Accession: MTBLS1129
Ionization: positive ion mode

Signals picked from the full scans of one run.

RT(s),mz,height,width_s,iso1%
16,203.223,1.6e5,2,9
17,129.137,5.0e4,3,7
18,110.008,3.5e5,2,-
18,128.019,2.2e5,2,-
18,242.002,1.6e5,2,26
18,123.040,6.9e4,2,15
18,260.010,5.1e4,1,26
18,199.611,4.8e4,2,21
19,223.990,8.9e4,1,-
19,130.086,5.1e5,1,5
19,147.112,1.0e5,1,-
19,84.080,6.6e4,1,-
19,215.089,5.3e4,1,-
19,505.098,5.4e4,1,-
20,207.051,3.2e5,1,5
20,359.003,2.0e5,2,-
20,191.077,1.2e5,1,-
20,343.029,1.2e5,1,7
20,459.105,1.0e5,1,-
20,443.130,9.2e4,1,-
20,223.026,5.2e5,2,5
20,122.924,1.1e5,1,-
20,374.977,1.1e5,1,-
20,206.886,9.8e4,1,-
20,231.988,8.1e4,2,-
20,258.900,8.0e4,1,-
20,216.014,7.6e4,1,-
20,494.817,5.4e4,1,-
20,578.942,5.3e4,1,-
20,410.853,5.2e4,1,-
20,190.912,5.2e4,1,-
20,478.839,5.1e4,1,-
20,510.954,4.6e4,1,-
20,219.083,4.3e4,2,-
20,251.032,3.1e5,1,-
20,235.059,2.2e5,2,-
21,239.921,4.6e4,1,-
21,175.119,1.7e6,2,5
21,296.069,2.6e5,1,-
21,222.031,2.2e5,2,-
21,104.106,1.3e6,2,4
21,206.056,8.2e4,1,-
21,203.053,7.5e4,1,-
21,158.092,6.9e4,2,-
21,156.076,6.5e4,1,-
21,358.189,5.8e4,1,11
21,110.070,4.9e4,1,5
22,184.074,1.9e6,1,4
22,258.113,7.8e5,1,6
22,291.132,2.0e5,2,-
22,162.113,1.7e6,2,5
22,130.050,2.7e5,1,4
22,159.076,1.4e5,1,5
22,148.060,7.8e4,2,5
22,283.020,4.3e4,2,-
22,118.086,6.6e5,2,3
22,98.984,1.7e5,2,-
23,132.077,1.6e6,2,4
23,203.150,5.8e5,2,7
23,90.053,7.8e4,1,3
23,134.118,4.8e5,2,5
23,116.071,1.5e5,1,5
23,102.091,6.2e4,2,4
23,427.099,5.7e4,2,14
23,144.102,8.3e4,2,7
23,705.194,5.5e4,2,23
23,689.219,4.9e4,2,21
24,160.133,1.8e5,2,7
24,517.267,8.4e4,1,24
24,361.187,7.1e4,2,13
24,167.116,5.9e4,2,8
24,204.123,3.2e5,2,7
26,177.957,1.1e5,9,2
31,84.959,9.6e5,1,-
31,298.044,1.0e5,2,-
31,279.096,7.0e4,2,14
33,113.036,1.2e5,1,-
33,361.185,5.3e4,2,13
33,112.050,5.1e4,2,-
33,174.993,1.2e5,2,4
33,219.020,1.1e5,3,6
34,169.037,2.4e5,2,-
34,204.123,3.2e5,2,7
34,123.058,1.1e6,2,5
35,133.033,2.7e5,3,5
35,150.059,1.0e5,3,-
36,220.999,1.5e5,3,7
36,137.048,3.6e6,3,9
36,159.030,1.8e5,3,-
36,119.035,1.0e5,3,-
36,137.318,9.0e4,3,-
41,153.041,1.4e6,3,4
41,136.015,6.5e4,3,-
41,130.050,5.3e4,3,-
41,348.072,1.1e5,3,9
41,236.995,6.1e4,4,-
43,248.152,8.2e4,4,11
45,202.180,6.7e4,4,10
49,113.035,6.2e4,5,-
50,152.058,7.0e4,8,-
50,329.031,1.4e5,6,10
51,267.059,3.6e5,4,7
51,136.077,6.7e5,4,6
51,165.057,4.5e5,4,8
51,123.044,2.6e5,4,6
51,119.051,2.5e5,4,6
51,147.044,1.9e5,4,8
51,91.055,7.6e4,4,7
51,95.050,6.9e4,4,5
52,182.081,3.6e5,4,8
52,266.033,4.3e4,4,-
53,248.149,5.6e4,7,12
60,432.237,5.7e4,3,16
60,132.102,1.2e5,4,7
60,216.056,8.7e4,4,7
60,86.098,6.2e4,4,5
60,301.144,4.4e4,3,-
61,214.919,1.0e6,1,-
61,84.960,9.7e5,1,-
61,344.879,1.8e5,3,-
61,298.044,1.1e5,1,-
87,306.081,4.5e4,7,-
88,152.058,2.2e5,5,-
88,291.070,3.2e5,7,9
88,137.047,6.1e5,5,4
88,559.150,2.0e5,4,17
89,307.045,9.0e4,8,-
91,214.919,1.1e6,1,3
91,84.960,9.7e5,1,1
91,186.924,2.3e5,3,-
91,344.879,2.0e5,2,-
91,298.044,1.1e5,1,10
91,238.886,1.1e5,1,-
92,214.090,6.9e4,77,10
104,143.998,1.1e5,51,-
107,188.066,8.4e4,3,7
110,125.987,1.3e5,52,-
113,152.057,5.0e4,2,-
114,120.083,3.2e6,3,13
114,103.055,8.6e5,2,6
114,166.086,5.7e5,3,8
114,95.051,9.8e4,3,6
114,118.065,9.8e4,2,-
114,369.112,8.6e4,2,15
114,250.038,7.6e4,3,12
114,120.336,7.0e4,2,-
114,102.046,4.7e4,2,-
114,149.060,4.4e4,3,9
116,320.098,3.0e5,2,10
118,342.165,5.8e4,2,15
118,488.235,4.9e4,2,20
121,214.919,1.1e6,1,4
121,84.959,9.3e5,1,-
121,232.929,1.1e5,2,-
122,427.226,3.4e5,2,38
122,315.678,5.9e4,3,32
124,358.696,5.6e4,2,31
124,143.996,7.1e4,24,-
125,427.141,5.2e4,2,17
126,172.073,2.4e5,2,6
126,128.045,5.3e4,2,-
127,217.104,1.8e5,2,-
127,220.117,9.8e4,2,-
127,242.100,4.4e4,2,-
128,230.141,7.2e4,2,-
128,384.116,7.8e4,2,12
129,247.128,5.5e4,2,9
129,347.851,4.4e4,2,55
131,267.173,2.8e6,2,15
131,267.467,6.2e4,2,19
132,289.153,5.4e4,2,14
133,334.162,9.3e4,2,-
133,232.154,5.1e4,2,10
133,297.169,3.8e5,2,22
133,593.328,5.7e4,2,25
133,446.258,5.2e4,2,17
134,384.185,8.0e4,2,35
134,729.412,8.0e4,2,29
134,365.213,1.1e6,2,32
134,517.260,1.4e5,2,18
134,630.347,4.3e4,2,27
136,391.231,9.1e4,2,59
136,476.758,4.6e4,2,48
138,261.130,9.9e4,3,-
140,170.060,1.1e5,2,11
140,143.074,7.5e4,2,-
140,485.356,4.4e4,2,25
140,188.071,2.9e6,2,12
140,146.060,6.0e5,2,7
140,144.081,3.2e5,2,8
140,118.065,3.1e5,2,6
140,205.097,1.1e5,2,10
140,159.092,7.7e4,2,-
140,117.057,6.9e4,2,-
140,188.318,6.4e4,2,-
140,115.055,5.8e4,2,12
140,132.081,5.8e4,2,10
142,708.362,8.8e4,2,5
142,566.894,7.0e4,2,-
142,590.313,6.0e4,2,4
142,708.110,5.5e4,2,127
142,567.089,4.6e4,2,-
142,590.063,4.5e4,2,80
142,566.689,4.3e4,2,-
142,734.304,4.4e4,2,31
144,143.996,5.3e4,39,-
145,261.147,7.5e4,1,-
145,442.557,1.1e5,2,71
146,305.158,6.8e4,2,10
148,651.808,4.3e4,2,63
148,434.877,6.4e4,2,63
149,458.557,1.1e5,2,70
149,687.325,4.7e4,2,67
149,477.561,5.2e4,2,72
150,520.243,1.2e5,3,74
150,760.885,8.8e4,3,79
150,779.855,4.4e4,3,74
150,465.234,5.7e4,2,22
151,214.919,1.1e6,1,-
151,84.959,8.9e5,1,-
151,232.930,1.0e5,1,-
152,510.585,1.9e6,2,77
152,765.372,3.3e5,2,82
152,523.234,1.9e5,2,74
152,392.680,1.5e5,2,32
152,392.931,1.1e5,2,3
152,517.911,4.3e4,3,88
153,396.876,1.6e5,2,58
154,481.225,6.9e4,2,44
154,349.184,6.0e4,2,13
154,547.760,1.3e5,2,50
156,583.280,9.6e4,2,54
156,828.092,5.3e4,2,6
156,709.937,7.8e4,2,-
156,710.078,7.4e4,2,-
156,710.220,5.9e4,2,-
156,709.795,5.7e4,2,6
157,652.809,3.6e5,2,58
157,316.212,2.4e5,2,14
157,448.189,6.7e4,2,65
159,725.405,4.5e4,2,79
159,350.112,4.6e4,2,28
160,393.208,4.9e4,2,15
161,687.321,1.6e5,2,66
161,543.617,3.2e5,2,85
161,417.453,6.6e4,2,41
161,814.919,5.7e4,2,80
161,417.704,5.3e4,2,-
162,541.286,1.9e5,2,52
164,622.799,1.0e5,2,55
165,255.117,4.6e5,2,5
165,254.278,2.0e5,2,-
165,254.402,6.3e4,3,15
165,432.279,6.1e4,2,18
165,437.235,5.1e4,2,17
167,397.227,2.1e5,2,37
167,442.927,4.9e4,2,68
168,501.288,4.4e5,2,46
168,347.176,7.6e4,2,51
168,520.262,5.7e4,2,52
168,462.256,4.4e4,2,17
168,530.758,5.3e4,2,76
169,371.158,4.6e4,2,33
169,703.360,4.4e4,2,33
170,578.307,6.2e4,3,121
170,476.306,6.3e4,2,17
170,481.261,4.4e4,2,18
172,541.752,6.1e4,2,55
172,565.606,4.6e4,2,90
172,469.501,5.8e4,2,53
173,393.204,2.1e6,2,33
173,393.456,1.8e6,2,-
173,523.937,1.0e6,2,94
173,520.804,3.6e5,2,48
173,393.955,1.8e5,2,-
173,785.395,1.7e5,2,87
173,402.686,1.2e5,2,39
173,474.908,1.1e5,2,82
173,402.941,1.1e5,2,-
173,536.583,9.8e4,2,87
173,469.754,5.0e4,3,-
173,402.690,9.4e4,2,49
175,520.333,5.2e4,2,-
176,873.467,1.1e5,2,38
176,456.212,7.4e4,2,41
176,437.237,6.7e4,2,46
177,599.845,8.5e4,2,19
177,400.243,5.3e4,2,59
177,448.214,4.6e5,2,66
177,671.813,1.3e5,2,72
177,460.861,4.7e4,2,72
179,441.185,6.7e5,2,15
179,463.165,2.2e5,2,14
179,377.185,1.3e5,2,15
179,459.482,1.8e5,2,-
179,459.232,1.8e5,2,54
179,611.969,7.6e4,2,102
181,214.919,1.1e6,1,-
181,84.960,8.9e5,1,-
181,344.879,2.0e5,2,-
181,541.286,5.0e4,2,51
182,553.951,6.3e4,2,100
184,520.271,5.1e4,2,86
184,258.215,5.5e4,2,26
185,481.236,7.0e5,2,80
185,721.346,2.1e5,2,83
185,493.885,8.6e4,2,73
185,662.806,6.0e4,2,66
185,505.768,4.6e4,2,51
185,370.668,6.4e4,2,37
185,370.917,5.0e4,2,-
186,590.820,2.7e5,2,56
187,651.326,4.5e4,2,97
187,470.761,6.1e5,2,48
187,326.826,5.5e4,2,53
189,713.685,6.0e4,2,122
190,182.191,2.9e5,2,9
194,423.171,8.9e4,2,16
198,406.654,1.2e5,2,32
200,769.159,4.4e4,3,-
201,536.281,4.3e4,2,63
201,490.277,6.8e4,3,53
202,490.281,6.3e4,2,57
204,830.459,9.0e4,4,-
204,830.355,8.7e4,3,-
204,922.507,6.9e4,3,-
204,830.660,6.1e4,3,-
204,922.619,6.0e4,4,-
204,922.396,5.9e4,4,91
204,425.191,5.1e6,3,34
204,447.171,7.4e5,3,12
204,425.396,4.1e5,2,21
204,871.349,3.8e5,2,32
204,425.563,1.6e5,2,45
204,429.186,1.4e5,2,11
204,425.667,1.3e5,2,-
204,411.193,7.7e4,2,17
204,426.673,7.2e4,2,-
204,755.058,7.1e4,2,-
204,755.240,4.4e4,2,-
206,525.794,7.9e4,2,58
207,411.172,3.1e5,2,13
207,433.155,7.9e4,2,16
211,214.920,9.5e5,1,4
211,84.960,8.1e5,1,-
211,344.879,1.7e5,1,-
211,232.930,8.9e4,1,-
211,298.045,4.7e4,2,-
213,218.212,7.6e4,2,11
213,171.150,7.0e4,2,8
217,233.080,9.1e4,2,9
218,646.574,6.7e4,2,7
218,646.322,4.4e4,2,112
219,736.398,4.3e4,2,54
227,761.912,5.2e4,2,-
227,914.092,4.9e4,2,8
227,342.264,1.0e5,2,17
241,214.919,8.7e5,1,-
241,84.960,8.2e5,1,-
256,246.244,1.1e5,2,-
257,435.167,1.4e5,3,17
257,187.127,9.8e4,3,9
264,261.110,9.9e4,3,-
271,214.919,9.7e5,1,4
271,84.960,8.7e5,1,-
271,232.930,9.1e4,1,-
271,298.044,4.2e4,2,-
280,158.154,1.0e5,3,8
294,274.273,3.8e5,3,13
294,414.299,4.3e4,3,24
297,290.271,8.6e4,2,16
299,125.987,1.6e5,111,-
301,214.920,9.4e5,1,-
301,84.960,8.1e5,1,-
301,279.095,4.9e4,2,4
301,414.299,1.0e5,3,22
304,200.237,7.6e4,3,12
306,491.230,5.1e4,2,21
307,242.285,2.0e5,3,14
319,280.263,7.5e4,3,16
320,387.323,4.9e4,3,20
327,459.245,6.0e5,3,18
327,475.221,1.3e5,3,18
329,413.337,6.0e4,3,22
331,214.919,9.1e5,1,4
331,84.960,7.9e5,1,-
331,186.924,1.8e5,2,-
331,232.929,8.6e4,1,-
331,279.096,5.2e4,1,16
337,354.284,8.5e4,3,14
337,359.239,6.5e4,3,16
337,468.310,4.9e5,3,17
337,337.105,2.0e5,3,15
338,253.633,7.7e4,3,22
338,104.106,6.3e4,5,5
340,518.322,4.3e4,3,23
343,282.281,2.2e5,3,16
344,289.143,6.0e4,3,14
345,289.139,5.6e4,3,15
346,452.278,6.5e4,3,19
